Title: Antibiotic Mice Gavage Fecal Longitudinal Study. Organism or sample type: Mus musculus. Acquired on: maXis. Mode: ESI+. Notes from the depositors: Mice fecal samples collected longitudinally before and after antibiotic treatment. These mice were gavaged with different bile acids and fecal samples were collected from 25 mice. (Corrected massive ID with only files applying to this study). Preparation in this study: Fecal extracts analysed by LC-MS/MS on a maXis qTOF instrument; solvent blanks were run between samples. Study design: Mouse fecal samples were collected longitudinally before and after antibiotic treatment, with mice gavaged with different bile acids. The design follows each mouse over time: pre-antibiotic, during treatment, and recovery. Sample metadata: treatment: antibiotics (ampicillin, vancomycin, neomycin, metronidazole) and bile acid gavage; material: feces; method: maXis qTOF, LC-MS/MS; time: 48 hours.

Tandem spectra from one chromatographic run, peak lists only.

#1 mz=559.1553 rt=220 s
- major (15-100%): 162.0546	190.0481	208.0614
- minor (0-15%): 70.0631	110.0737	112.0757	136.0798	146.0603	149.0543	163.0529	173.1297	177.0521	191.0484	229.1510	244.1293	249.1179	251.1401	269.1515	287.1641	297.1435	314.1327	331.1364

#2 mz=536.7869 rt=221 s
- major (15-100%): 116.0675	177.0550	245.1472	263.1381	264.1422	273.1437	420.2116
- minor (0-15%): 120.0795	132.0641	162.0583	174.0553	197.0956	206.0427	213.1239	229.1561	246.1503	254.1590	274.1448	295.1636	358.0789	421.2140	534.2516

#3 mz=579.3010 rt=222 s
- major (15-100%): 116.0697	176.0919	263.1364	289.1742	317.1713
- minor (0-15%): 120.0806	130.0857	158.0891	177.0641	177.1018	196.1398	198.0829	203.1034	213.1224	225.1610	264.1359	290.1801	292.1330	299.1574	318.1709	334.1382	464.2574

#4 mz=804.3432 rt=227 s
- major (15-100%): 786.3365	787.3284	804.3376
- minor (0-15%): 110.0599	147.1148	167.0873	177.0525	181.0503	190.0338	190.0483	207.0639	215.1375	229.1524	263.1353	331.0786	438.2279	469.2573	684.3148	714.3022	768.2822	768.3245	788.3265

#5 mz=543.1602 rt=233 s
- major (15-100%): 146.0596	174.0565
- minor (0-15%): 128.0511	147.0611	151.0755	162.0338	162.0554	163.0605	175.0608	177.0544	181.0602	191.0736	192.0667	197.1291	207.0669	208.0595	213.1191	214.1502	218.1171	239.1743	246.0814	287.1572

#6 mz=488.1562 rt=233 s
- major (15-100%): 146.0610	174.0564	177.0532	217.1326
- minor (0-15%): 86.0978	109.0293	120.0812	130.0835	145.0294	147.0610	166.0485	178.0576	183.1470	192.0637	197.0815	211.1421	233.1603	245.1292	246.0737	280.1247	360.1504	377.1823

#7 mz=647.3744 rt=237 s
- major (15-100%): 177.0509	217.1645	229.1533	245.1650	247.1290	263.1396	273.1587	274.1649	360.2109	386.2418
- minor (0-15%): 116.0725	130.0481	146.0618	147.0435	162.0521	165.0925	190.0462	209.0771	211.1450	213.1611	261.1594	275.1631

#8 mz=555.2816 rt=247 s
- major (15-100%): 136.0391	265.1520
- minor (0-15%): 116.0697	121.1033	137.0440	144.1007	146.0588	147.0444	159.1163	177.0537	180.1003	184.0743	191.1171	204.0992	213.1221	221.1313	249.1303	266.1516	267.1777	273.1655	293.1508	555.2852

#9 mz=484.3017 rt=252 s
- major (15-100%): 110.0718	145.0292	156.0769	177.0546	178.0575	438.2980	484.3013
- minor (0-15%): 91.0564	98.9848	111.0767	112.0901	137.0588	147.0421	157.0767	173.0238	173.1289	177.0892	248.1261	420.2879	439.2947	440.3166	466.2929

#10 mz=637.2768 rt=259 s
- major (15-100%): 177.0551
- minor (0-15%): 116.0667	136.0757	145.0286	147.0738	178.0590	189.1287	191.1016	201.0607	207.0708	212.1078	213.1268	233.0590	261.1519	263.1388	313.1140	325.1803	337.1119	337.2587	353.1875	462.2683	600.3484

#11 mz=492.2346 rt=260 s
- major (15-100%): 116.0697	120.0800	123.0423	184.0737	221.1519	233.1636	249.1459	410.2539	411.2559
- minor (0-15%): 85.0287	109.1025	117.0749	120.0565	129.0763	177.0574	183.1169	189.1301	199.1198	202.0928	267.1560	351.1722	412.2553

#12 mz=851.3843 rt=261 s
- major (15-100%): 177.0539	178.0579	235.1428	265.1548	411.1903	441.2013	442.2093
- minor (0-15%): 145.0272	146.0623	147.0436	207.0652	236.1500	248.1398	261.1197	265.1096	266.1597	291.1333	292.1349	411.1459	412.1962	443.2123	463.1871

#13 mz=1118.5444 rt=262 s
- major (15-100%): 265.1546	441.2021
- minor (0-15%): 145.0477	177.0537	207.0661	208.0759	316.0728	336.1107	442.2077	443.2061	680.7936

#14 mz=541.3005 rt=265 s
- major (15-100%): 107.0878	110.0699	138.0947	176.1068	185.0984	251.1705	279.1708	289.1913
- minor (0-15%): 120.0796	129.1048	136.0802	148.1200	149.0957	186.0983	187.0290	211.1490	229.1497	235.1449	263.1418	300.1300	317.1895	541.2957

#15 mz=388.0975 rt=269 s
- major (15-100%): 147.0437	228.0464
- minor (0-15%): 79.0566	93.0362	105.0690	119.0496	128.0737	133.0989	144.0821	156.0832	157.0968	170.0585	182.0567	185.1251	194.0632	217.1045	225.1602	229.0480	238.0980	239.1416	240.1561	254.1531

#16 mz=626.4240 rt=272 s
- major (15-100%): 115.0850	120.0779	130.0667	149.0585	181.0515	199.1771	207.0635	216.1352	227.1746	298.2098	311.2076	541.0073	608.4031	623.0325	624.0361	626.4249
- minor (0-15%): 167.0674	177.0547	198.1243	210.0799	329.2260	381.2493

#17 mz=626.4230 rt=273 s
- major (15-100%): 177.0559	216.1312	220.0984	298.2120	541.0088	623.0325	624.0322
- minor (0-15%): 86.0983	116.0661	147.0410	147.1167	200.1747	227.1738	234.0829	249.1260	277.2112	315.1389	333.1374	478.9968	479.9914	542.0057	622.0332

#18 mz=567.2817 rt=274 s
- major (15-100%): 177.1264	259.1075	261.1233	262.1263
- minor (0-15%): 107.0548	120.0807	147.0592	149.1315	162.0568	177.0567	190.0511	192.0668	197.1048	198.1146	208.0589	260.1086	263.1308	277.1552	310.1913	338.1871	552.1993	565.3679

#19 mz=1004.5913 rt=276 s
- major (15-100%): 207.0710	374.2474	489.3059	490.3091
- minor (0-15%): 146.0212	174.0553	229.1590	245.1208	337.1068	340.1889	363.1978	375.2465	442.2835	443.2295	460.2860	462.2730	478.1435	489.2536	496.2746	516.2963	981.4348	1004.6044

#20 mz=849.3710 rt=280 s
- major (15-100%): 147.0461	169.0976	177.0531	282.1772	323.0916	326.2354	411.1919	413.2753	439.1891	440.1899	585.2244
- minor (0-15%): 145.0292	146.0605	190.0482	277.2150	292.1229	308.2250	414.2782	446.2700	480.2523	615.2256	616.2358

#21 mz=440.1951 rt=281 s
- major (15-100%): 145.0297	177.0553
- minor (0-15%): 107.0866	120.0804	130.0488	134.0332	146.0574	147.0464	148.0557	177.0938	178.0590	265.1554	266.1553	277.1497	279.2256	293.2016	319.1879	320.2030	323.0939	394.1752	422.1599	440.1984

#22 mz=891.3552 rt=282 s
- major (15-100%): 177.0531	291.1313	292.1382	381.1309
- minor (0-15%): 145.0297	162.0536	174.0539	178.0574	181.0518	190.0474	207.0611	208.0657	235.0963	241.1942	382.1320	404.1396	415.1418	417.1493	439.1859	565.2040	579.1782	609.1880

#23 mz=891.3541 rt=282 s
- major (15-100%): 177.0550	291.1353
- minor (0-15%): 148.0600	167.0643	178.0580	181.0491	190.0441	192.0647	207.0645	235.0950	292.1442	381.1253	382.1348	383.1518	387.1406	403.1306	413.1294	415.1473	439.1821	566.2141	579.1842	580.1950

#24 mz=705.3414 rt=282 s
- major (15-100%): 126.0220	162.0567	190.0495	207.0692	208.0605	209.0637	462.2674
- minor (0-15%): 145.0382	159.0977	164.0367	177.0538	197.0759	231.1392	263.1451	331.0744	337.2544	362.2170	432.1788	463.2723	480.2761	481.2891	705.3441

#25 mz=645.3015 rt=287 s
- major (15-100%): 147.0454	177.0551	234.1144	468.2513	480.2546	498.2567
- minor (0-15%): 86.0979	141.0163	145.0282	191.0676	192.0718	204.1015	235.1168	240.1561	275.1777	305.1838	322.2116	356.2202	450.2370	469.1982	499.2617	571.3338

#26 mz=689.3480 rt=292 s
- major (15-100%): 104.1066	126.0201	146.0597	174.0524	192.0643	213.1211	462.2551	687.3723
- minor (0-15%): 116.0728	120.0875	165.0938	193.0766	229.1527	264.1477	271.1733	287.1626	297.1256	311.1545	373.2730	410.2221	512.3329	513.3094

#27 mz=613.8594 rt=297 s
- major (15-100%): 177.0550	245.0787	316.1180	439.1859
- minor (0-15%): 116.0734	145.0318	165.0923	166.0925	173.1123	178.0584	192.0780	217.0780	229.1479	232.1375	263.1355	317.1153	345.2260	422.1543	429.1898	440.1892	468.2480	571.3957

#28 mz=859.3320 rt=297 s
- major (15-100%): 177.0526	207.0627	291.1364	665.2541
- minor (0-15%): 178.0597	190.0489	263.1384	292.1404	293.2078	331.0787	341.1037	354.1727	364.2931	374.2099	376.2592	394.2850	403.1703	413.1192	446.2130	455.2328	663.2956	841.3606

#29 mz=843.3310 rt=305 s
- major (15-100%): 177.0550	367.1133
- minor (0-15%): 117.0304	120.0798	147.0418	148.0612	173.0193	174.0584	175.0527	178.0602	179.0650	191.0659	209.0788	214.0610	215.1353	261.0911	263.1398	265.1515	291.0589	335.0941	353.1008	407.2692

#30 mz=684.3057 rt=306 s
- major (15-100%): 126.0238	151.0759	165.0893	175.0747	177.1254	191.1049	205.1227	215.1788	222.0736	233.1892	234.0736	247.0958	290.1414	302.1379	358.1989	508.2696	509.2786
- minor (0-15%): 208.0633	217.0783	227.1833	248.1032	276.1256
